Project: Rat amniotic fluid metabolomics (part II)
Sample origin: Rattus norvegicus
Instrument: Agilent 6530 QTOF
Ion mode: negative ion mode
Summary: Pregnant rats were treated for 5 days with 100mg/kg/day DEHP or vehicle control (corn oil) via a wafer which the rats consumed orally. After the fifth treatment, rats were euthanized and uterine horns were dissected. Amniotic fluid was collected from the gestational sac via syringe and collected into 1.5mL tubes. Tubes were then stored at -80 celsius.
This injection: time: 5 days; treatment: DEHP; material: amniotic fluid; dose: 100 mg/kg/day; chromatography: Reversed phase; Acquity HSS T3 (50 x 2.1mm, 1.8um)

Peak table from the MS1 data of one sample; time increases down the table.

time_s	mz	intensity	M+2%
190	308.082	1.1e3	-
190	528.184	1.1e3	-
190	412.037	9.1e2	-
190	344.047	2.8e3	-
191	302.057	2.5e3	-
191	595.161	1.5e3	-
191	416.049	2.9e3	-
191	370.044	1.2e3	-
192	346.041	1.0e3	-
192	406.022	1.0e3	-
193	217.019	1.1e3	-
193	219.238	1.9e3	-
194	308.000	1.0e3	-
195	382.100	4.3e3	-
195	349.064	1.0e3	-
195	340.035	1.0e3	-
196	589.154	2.0e3	-
196	308.089	1.4e3	-
196	346.103	1.1e3	-
196	935.363	4.7e3	13
196	96.961	4.2e3	-
196	527.108	3.5e3	-
196	146.082	3.2e3	-
196	342.970	2.6e3	-
196	490.125	2.5e3	-
196	710.243	2.3e3	-
196	579.138	2.2e3	-
196	519.152	2.1e3	-
196	941.377	2.0e3	-
196	344.970	1.9e3	-
196	481.175	1.7e3	-
196	752.230	1.6e3	-
196	758.248	1.6e3	53
196	768.268	1.2e3	-
196	317.068	1.1e3	-
196	475.170	1.1e3	-
197	511.138	2.6e3	-
197	491.132	1.7e3	40
197	762.257	1.7e3	-
197	378.944	1.7e3	-
197	332.096	1.6e3	-
197	306.992	1.6e3	-
197	481.179	1.5e3	-
197	518.158	1.3e3	-
197	307.998	1.2e3	-
197	573.127	1.0e3	-
197	993.322	9.7e2	71
197	526.105	9.5e2	-
197	716.255	9.3e2	-
197	343.976	4.2e3	-
197	345.975	2.8e3	-
197	453.095	1.9e3	-
197	288.093	1.3e3	-
197	513.133	1.1e3	-
199	358.149	4.5e3	-
200	257.098	1.2e3	-
201	248.962	1.6e3	-
201	232.918	1.1e3	-
201	149.028	1.7e3	-
201	166.924	1.5e3	-
201	217.023	1.4e3	-
202	157.012	2.1e3	-
203	242.943	3.8e3	-
203	102.956	2.0e3	-
204	164.932	3.0e3	-
204	146.981	1.4e3	-
204	207.050	1.0e3	-
205	217.028	1.4e3	-
206	207.928	9.2e2	-
206	146.938	9.2e2	-
206	310.931	1.4e3	-
208	304.914	1.2e3	-
208	178.976	1.4e3	-
209	247.014	1.3e3	-
209	229.069	3.4e3	-
210	297.119	1.2e3	-
210	71.051	1.0e3	-
210	343.128	2.1e3	-
210	179.055	9.2e2	-
211	339.057	3.7e3	-
211	341.051	1.6e3	-
211	331.024	1.1e3	-
211	89.025	2.1e3	-
211	561.108	1.1e3	-
212	254.080	4.5e3	36
212	335.036	2.8e3	-
212	253.119	1.3e3	-
213	325.016	1.5e3	-
213	145.051	4.2e3	-
213	207.079	1.6e3	-
213	483.091	1.6e3	45
213	481.097	1.5e3	-
213	550.092	1.2e3	-
213	334.045	1.1e3	-
213	709.165	1.0e3	-
213	667.175	9.8e2	-
214	657.221	5.0e3	42
214	497.141	3.9e3	74
214	262.046	2.3e3	-
214	717.191	1.5e3	89
214	409.348	1.3e3	-
214	707.170	1.0e3	-
214	702.145	1.0e3	-
214	551.089	9.4e2	-
214	651.204	4.5e3	52
214	655.225	4.3e3	-
214	649.209	3.6e3	-
214	489.109	3.2e3	-
214	870.259	2.4e3	66
214	323.022	2.3e3	-
214	841.304	2.1e3	58
214	868.263	1.6e3	-
214	135.031	1.6e3	-
214	881.283	1.3e3	106
214	204.213	1.2e3	-
214	710.171	9.9e2	-
215	240.075	3.7e3	-
215	487.114	2.8e3	-
215	877.274	2.3e3	67
215	249.087	1.9e3	-
215	875.282	1.6e3	-
215	144.066	1.5e3	-
215	310.116	1.2e3	-
215	839.310	1.1e3	-
215	495.120	1.1e3	-
215	552.091	1.0e3	50
215	523.141	1.0e3	-
215	272.073	4.2e3	-
215	559.109	1.3e3	-
215	405.221	1.2e3	-
215	99.045	9.5e2	-
216	549.093	1.2e3	-
216	715.180	1.1e3	-
216	346.095	9.3e2	-
216	307.071	1.3e3	-
217	329.028	1.6e3	-
217	401.027	2.4e3	-
217	179.054	1.1e3	-
217	253.064	9.4e2	-
217	403.023	9.1e2	-
218	239.009	1.3e3	-
218	315.093	1.1e3	-
218	215.033	1.8e3	-
219	382.100	5.1e3	-
219	157.011	2.1e3	-
219	146.982	1.8e3	-
221	232.915	1.5e3	-
222	248.961	1.7e3	-
225	207.050	1.1e3	-
226	304.914	1.5e3	-
228	239.009	1.2e3	-
228	249.036	2.7e3	-
228	102.957	2.5e3	-
229	235.925	1.1e3	-
230	422.114	1.4e3	-
231	310.931	1.5e3	-
231	99.046	9.7e2	-
231	131.073	9.6e2	-
231	234.910	9.1e2	-
231	332.098	1.5e3	-
232	473.195	3.5e3	41
232	308.136	2.0e3	-
232	318.001	1.7e3	-
232	316.005	1.6e3	-
232	286.091	1.4e3	-
236	130.963	1.3e3	-
238	209.066	9.3e2	-
239	203.002	4.0e3	-
239	322.140	9.9e2	-
242	196.061	2.4e3	-
242	310.930	1.8e3	-
242	175.960	9.5e2	-
243	190.054	1.7e3	-
243	137.024	1.5e3	-
244	248.960	1.4e3	-
246	197.024	1.5e3	-
246	207.930	1.2e3	-
246	130.963	1.1e3	-
246	300.902	9.2e2	-
248	215.032	1.3e3	-
248	284.125	3.3e3	-
249	248.963	1.7e3	-
249	227.105	1.4e3	-
251	235.925	1.0e3	-
252	378.915	9.2e2	-
253	222.076	2.9e3	-
255	158.083	1.3e3	-
255	199.055	1.4e3	-
256	131.071	3.6e3	-
256	203.082	2.3e3	-
256	254.080	1.3e3	-
257	218.104	2.0e3	-
257	265.031	3.0e3	-
257	241.069	2.5e3	-
258	343.071	1.1e3	-
258	349.089	1.1e3	-
258	162.838	9.7e2	-
259	327.001	2.4e3	-
259	158.081	1.3e3	-
259	259.013	4.6e3	-
